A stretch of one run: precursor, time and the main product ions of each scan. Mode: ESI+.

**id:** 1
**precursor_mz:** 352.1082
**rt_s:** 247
350.097	37.6%
345.871	49.5%
334.986	22.9%
334.911	33.3%
334.103	100.0%
332.928	30.9%
315.944	20.9%
304.952	34.8%
284.108	40.0%
262.062	11.0%
258.891	24.8%
253.874	60.0%
247.090	31.9%
212.075	26.7%
164.866	33.3%
89.057	49.1%

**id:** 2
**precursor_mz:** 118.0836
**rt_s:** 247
118.085	100.0%
118.036	34.2%

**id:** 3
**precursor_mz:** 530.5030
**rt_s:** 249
507.492	100.0%
498.527	28.7%
486.157	31.6%
481.872	32.8%
478.957	53.7%
453.899	39.7%
439.029	42.2%
438.315	62.7%
423.914	34.4%
413.001	29.5%
400.863	40.2%
373.243	28.3%
368.845	41.0%
345.826	46.7%
281.930	44.7%
221.957	28.3%
184.875	28.7%
178.036	44.7%

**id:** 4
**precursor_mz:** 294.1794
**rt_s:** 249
288.125	19.8%
286.897	24.3%
277.176	25.7%
263.912	30.5%
258.969	27.4%
254.882	33.7%
234.143	49.0%
233.941	33.0%
233.195	28.5%
233.132	100.0%
219.108	25.0%
204.091	48.6%
197.953	25.3%
191.084	64.2%
180.080	28.8%
179.080	8.0%
107.072	34.0%
105.077	31.6%

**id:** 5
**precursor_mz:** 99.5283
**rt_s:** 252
88.022	100.0%

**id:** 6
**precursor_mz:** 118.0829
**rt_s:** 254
118.146	4.3%
118.084	100.0%

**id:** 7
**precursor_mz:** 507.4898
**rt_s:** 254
507.497	100.0%
498.492	53.2%
453.970	22.9%
446.872	23.6%
440.905	36.0%
436.821	29.3%
426.891	33.0%
409.236	25.6%
382.008	24.2%
377.887	23.6%
354.937	38.0%
338.937	25.9%
327.946	33.3%
265.008	25.9%
238.973	23.2%
204.982	24.9%
191.068	22.9%
167.013	35.7%

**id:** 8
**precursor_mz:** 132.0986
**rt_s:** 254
114.969	54.8%
113.961	100.0%
89.030	27.4%
86.097	67.5%

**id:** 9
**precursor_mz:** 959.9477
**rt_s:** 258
957.983	100.0%
948.322	13.0%
924.742	55.0%
921.987	32.0%
875.657	29.5%
752.625	35.5%
665.686	16.5%
654.863	13.5%
605.266	40.5%
408.918	25.0%
388.856	46.0%
130.055	36.0%

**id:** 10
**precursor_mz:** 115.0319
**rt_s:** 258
75.449	100.0%

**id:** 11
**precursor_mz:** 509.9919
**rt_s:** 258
507.997	71.9%
507.488	100.0%
498.490	47.4%
480.468	43.1%
464.939	30.3%
454.940	45.3%
420.963	36.1%
392.784	27.0%
378.918	28.8%
367.833	36.9%
359.863	32.8%
352.870	30.3%
339.936	41.6%
248.915	33.2%
245.938	30.3%
234.916	31.0%
227.929	28.1%
95.017	35.4%

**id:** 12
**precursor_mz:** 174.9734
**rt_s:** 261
174.972	100.0%
169.939	8.4%
156.972	23.8%
135.004	5.6%
130.042	17.2%
115.036	20.3%

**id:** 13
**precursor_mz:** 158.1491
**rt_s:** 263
158.153	100.0%

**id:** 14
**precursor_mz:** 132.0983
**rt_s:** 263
113.964	100.0%
100.027	100.0%
86.096	84.7%

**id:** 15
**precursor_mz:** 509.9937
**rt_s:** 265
508.005	19.8%
507.497	100.0%
500.024	17.3%
498.497	41.7%
489.470	18.3%
463.503	23.2%
453.950	13.6%
451.493	16.8%
417.834	12.0%
417.026	15.9%
409.156	12.0%
398.911	14.9%
386.471	15.4%
329.981	12.7%
319.949	15.8%
308.908	13.9%
301.901	12.2%
149.011	11.5%

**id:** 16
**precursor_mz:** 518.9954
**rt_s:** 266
509.996	23.9%
508.125	22.5%
507.495	100.0%
502.884	21.6%
499.166	26.1%
498.494	61.8%
497.780	28.1%
459.172	27.2%
449.005	20.8%
432.930	25.9%
413.884	35.4%
395.482	27.5%
343.940	32.3%
341.852	20.8%
320.917	28.1%
318.850	21.9%
312.968	32.6%
173.129	23.6%

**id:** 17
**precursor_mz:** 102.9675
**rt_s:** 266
100.988	18.2%
97.029	100.0%
84.957	13.2%
79.017	11.3%

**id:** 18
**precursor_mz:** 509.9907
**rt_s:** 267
508.028	15.3%
507.807	16.3%
507.494	100.0%
498.973	17.2%
498.496	56.3%
480.509	16.7%
451.491	35.0%
409.839	15.1%
402.858	13.6%
395.465	18.0%
371.851	12.2%
364.936	14.1%
350.977	24.1%
349.897	13.4%
339.912	14.6%
324.848	21.3%
289.965	17.2%
233.098	24.0%

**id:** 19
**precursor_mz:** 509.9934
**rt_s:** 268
508.102	15.6%
507.491	100.0%
498.950	28.1%
498.495	85.2%
480.487	19.6%
476.830	14.2%
404.487	16.9%
395.483	28.1%
388.839	17.3%
381.310	25.2%
372.205	25.8%
342.919	16.9%
321.811	16.2%
315.888	14.4%
300.834	23.5%
296.994	15.0%
229.000	21.7%
205.028	16.5%

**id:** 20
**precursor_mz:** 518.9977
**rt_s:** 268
516.516	100.0%
507.993	27.1%
507.653	22.5%
507.499	89.2%
499.774	25.5%
498.996	30.1%
498.499	29.1%
471.301	22.9%
466.870	33.7%
456.839	42.8%
424.473	36.9%
380.307	33.3%
364.799	23.5%
353.880	29.7%
271.910	29.1%
257.938	27.8%
239.035	23.2%
228.903	24.5%

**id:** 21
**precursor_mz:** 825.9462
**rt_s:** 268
798.952	45.0%
778.734	56.5%
757.706	58.8%
728.866	72.5%
722.738	71.0%
694.972	94.7%
693.950	50.4%
677.949	58.8%
665.495	49.6%
639.230	58.8%
612.788	53.4%
607.771	52.7%
577.980	63.4%
565.969	100.0%
391.773	74.8%
339.888	55.0%
335.906	45.0%
263.907	54.2%

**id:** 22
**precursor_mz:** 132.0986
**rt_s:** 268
132.102	100.0%
115.961	22.3%
86.095	67.8%

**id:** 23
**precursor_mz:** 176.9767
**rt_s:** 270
176.979	100.0%
168.025	22.0%
158.964	45.8%
157.968	28.2%
140.961	17.0%
115.036	22.3%

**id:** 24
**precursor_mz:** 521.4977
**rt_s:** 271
507.497	100.0%
498.492	84.0%
493.251	22.1%
489.955	21.8%
489.007	31.9%
477.999	34.4%
431.951	21.5%
422.893	25.5%
391.318	26.4%
366.867	38.6%
366.362	30.1%
354.295	30.7%
345.838	25.5%
327.955	21.8%
310.915	38.0%
273.850	38.0%
203.015	22.1%
151.015	23.6%

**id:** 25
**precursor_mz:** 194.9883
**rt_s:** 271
194.986	100.0%
178.003	14.5%
176.982	46.9%
175.981	25.8%
174.976	25.2%
167.022	35.4%
159.973	23.6%
158.970	22.5%
148.001	21.9%
131.003	23.3%

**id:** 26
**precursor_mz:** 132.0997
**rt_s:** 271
132.101	96.3%
124.963	24.2%
113.965	27.4%
110.072	9.5%
86.093	100.0%

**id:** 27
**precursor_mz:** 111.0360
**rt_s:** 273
109.034	100.0%
100.991	57.7%
99.009	71.8%
97.026	77.3%
96.012	82.2%
88.023	88.3%
87.003	73.6%
74.932	35.0%

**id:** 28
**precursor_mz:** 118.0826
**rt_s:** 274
118.086	100.0%
99.944	14.2%
82.014	19.1%

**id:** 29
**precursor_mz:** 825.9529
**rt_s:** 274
825.963	100.0%
696.762	13.0%
694.752	14.8%
688.170	11.2%
677.366	18.1%
674.843	11.8%
636.737	16.3%
579.946	9.7%
570.722	9.7%
567.709	8.8%
449.907	9.2%
431.796	19.9%
428.765	15.0%
401.955	12.5%
353.904	9.1%
337.900	10.7%
317.933	12.1%
307.043	13.3%

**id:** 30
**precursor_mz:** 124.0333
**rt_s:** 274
124.036	100.0%
88.961	35.6%
83.019	15.9%

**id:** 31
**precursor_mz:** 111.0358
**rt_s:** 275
100.032	78.0%
99.874	12.2%
88.020	22.4%
87.002	100.0%

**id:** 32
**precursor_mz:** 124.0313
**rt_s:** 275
124.035	80.9%
107.033	61.1%
82.019	100.0%

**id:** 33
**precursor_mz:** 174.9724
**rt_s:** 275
174.972	100.0%
174.092	26.3%

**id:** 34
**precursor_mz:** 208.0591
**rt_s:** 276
208.062	100.0%
197.139	45.3%
197.052	51.9%
188.966	23.7%
154.947	32.3%
118.879	7.3%

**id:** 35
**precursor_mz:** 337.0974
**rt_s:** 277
335.203	46.4%
322.115	62.5%
310.914	67.0%
307.909	100.0%
287.918	62.5%
286.925	90.2%
277.952	50.9%
272.885	50.9%
268.097	75.0%
263.167	76.8%
263.041	76.8%
260.913	45.5%
259.957	48.2%
257.930	92.8%
253.016	74.1%
249.095	69.6%
212.098	99.1%
165.095	76.8%

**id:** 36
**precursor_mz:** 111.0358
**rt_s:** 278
99.010	100.0%
88.020	66.4%
79.017	87.0%
74.972	18.3%

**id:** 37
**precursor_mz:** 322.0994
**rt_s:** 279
294.065	27.6%
264.126	30.8%
240.905	43.4%
215.160	39.4%
194.910	16.3%
142.054	8.1%
130.839	8.1%
101.060	100.0%

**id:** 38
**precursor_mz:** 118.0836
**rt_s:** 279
118.122	15.0%
118.098	34.4%
118.084	100.0%

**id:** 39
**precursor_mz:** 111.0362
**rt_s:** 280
93.041	28.5%
88.021	100.0%
87.003	88.4%

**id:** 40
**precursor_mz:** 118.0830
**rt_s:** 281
118.185	5.4%
118.090	100.0%
118.033	28.1%

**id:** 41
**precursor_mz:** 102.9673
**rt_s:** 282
102.967	36.2%
99.526	22.2%
88.023	100.0%
84.966	40.1%

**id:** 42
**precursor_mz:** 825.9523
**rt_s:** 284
789.767	53.0%
701.804	57.1%
697.770	100.0%
693.940	63.3%
677.966	68.3%
674.686	74.5%
640.777	55.1%
602.873	80.6%
576.794	71.4%
545.955	83.7%
541.206	67.3%
467.924	77.5%
398.918	61.2%
319.929	52.0%
314.056	55.1%
218.094	70.4%
216.996	67.3%
155.127	79.6%

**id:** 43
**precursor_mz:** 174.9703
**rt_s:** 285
163.963	100.0%
156.972	12.4%
148.996	18.6%
138.962	54.6%
137.988	92.8%
120.964	98.9%

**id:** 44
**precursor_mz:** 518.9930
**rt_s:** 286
518.999	29.0%
516.487	25.1%
507.501	100.0%
498.863	35.2%
498.486	45.1%
489.487	20.6%
467.790	19.4%
456.801	23.9%
425.858	27.5%
423.262	20.9%
419.319	28.7%
395.480	39.4%
380.849	23.0%
371.974	20.3%
334.807	20.6%
328.779	23.6%
277.210	27.5%
276.891	31.6%

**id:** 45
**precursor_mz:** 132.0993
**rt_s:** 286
121.032	43.3%
113.963	29.0%
113.032	45.6%
86.095	100.0%

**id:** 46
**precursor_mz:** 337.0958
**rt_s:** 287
335.218	100.0%
331.810	53.2%
326.892	71.8%
318.210	51.9%
291.911	55.2%
266.893	68.0%
265.950	71.8%
263.008	42.3%
256.094	12.8%
254.883	27.6%
210.925	82.1%
151.093	18.0%
129.049	22.4%

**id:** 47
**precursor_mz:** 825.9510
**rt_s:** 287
764.169	71.5%
690.002	65.0%
659.745	60.1%
658.764	65.8%
649.188	71.5%
628.617	58.5%
620.712	100.0%
613.269	59.3%
611.675	79.7%
516.850	55.3%
498.966	55.3%
470.920	58.5%
391.943	62.6%
328.970	64.2%
271.978	95.1%
263.902	61.0%
245.890	87.8%
229.096	65.0%

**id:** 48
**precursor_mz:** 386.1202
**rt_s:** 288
370.880	13.6%
368.879	8.7%
363.016	12.5%
350.862	10.7%
340.893	12.5%
332.868	8.9%
326.399	15.2%
298.897	9.7%
268.173	12.4%
246.892	9.0%
232.130	14.0%
231.122	74.6%
230.111	35.7%
229.107	100.0%
215.093	9.2%
214.086	10.2%
190.097	9.3%
173.060	11.5%

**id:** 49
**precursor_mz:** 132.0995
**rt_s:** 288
132.103	100.0%
113.963	44.0%
86.104	54.6%

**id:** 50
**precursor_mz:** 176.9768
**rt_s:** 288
167.022	78.4%
159.015	79.4%
157.972	54.9%
155.044	65.7%
141.955	100.0%
131.005	95.1%

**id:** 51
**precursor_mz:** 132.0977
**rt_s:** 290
132.102	100.0%
93.017	23.6%
87.095	23.6%
86.093	29.2%

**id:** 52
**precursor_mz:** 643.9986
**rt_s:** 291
608.752	52.0%
593.787	67.5%
586.781	33.3%
571.206	49.6%
558.778	53.6%
523.429	100.0%
518.750	30.9%
494.907	36.6%
493.013	54.5%
481.810	51.2%
467.849	85.3%
436.893	65.8%
427.768	89.4%
420.806	74.0%
338.896	35.8%
296.816	52.0%
157.084	69.1%
119.007	68.3%

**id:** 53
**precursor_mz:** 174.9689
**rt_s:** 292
174.972	100.0%
164.982	3.5%
158.034	19.1%
156.961	35.8%
145.072	16.0%
130.044	23.8%
125.959	17.7%
115.033	17.5%

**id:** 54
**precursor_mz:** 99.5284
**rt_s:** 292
97.026	67.0%
88.992	8.8%
88.022	100.0%
87.004	78.9%
83.085	53.6%
79.018	61.4%

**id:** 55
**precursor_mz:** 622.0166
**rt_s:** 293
558.018	35.1%
541.010	27.6%
540.004	100.0%
479.000	26.0%
477.991	36.3%
475.990	36.7%
413.971	21.4%
411.982	43.3%
393.971	40.3%
353.954	31.0%
336.945	21.6%
334.943	21.9%
331.955	46.0%
311.952	29.8%
287.942	26.9%
247.930	31.5%
245.931	22.8%
227.930	28.0%

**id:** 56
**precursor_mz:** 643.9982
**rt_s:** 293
641.868	56.1%
622.027	53.7%
576.085	70.7%
557.914	59.3%
541.302	66.7%
539.858	60.2%
523.121	90.2%
522.788	72.4%
492.312	53.7%
445.878	55.3%
435.843	68.3%
430.751	91.0%
425.154	52.8%
420.819	96.7%
412.448	100.0%
391.783	99.2%
290.960	100.0%
272.897	59.3%

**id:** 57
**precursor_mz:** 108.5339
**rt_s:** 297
100.028	21.7%
99.528	38.2%
98.512	100.0%
97.517	27.6%
96.009	37.9%

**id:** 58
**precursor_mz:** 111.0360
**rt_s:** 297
100.030	16.7%
99.010	40.8%
97.027	100.0%
88.022	43.8%
87.004	19.6%
79.019	31.2%
74.980	44.2%

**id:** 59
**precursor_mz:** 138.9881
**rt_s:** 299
138.990	94.7%
120.982	60.5%
102.967	100.0%
84.958	67.7%

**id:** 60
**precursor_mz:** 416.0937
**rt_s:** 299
399.093	21.1%
398.092	100.0%
388.071	20.7%
346.100	10.6%
335.099	9.2%
334.094	41.8%
328.088	8.8%
316.083	50.7%
299.077	12.8%
298.077	29.5%
294.097	14.7%
292.087	11.9%
280.065	21.8%
276.088	10.1%
268.094	9.4%
268.058	10.2%
258.077	16.4%
240.068	10.7%

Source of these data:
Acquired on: maXis
Method: C18 reverse phase, ESI positive, maXis
Run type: pooled QC
Study: Shiseido skin samples
Tags: skin, beauty products
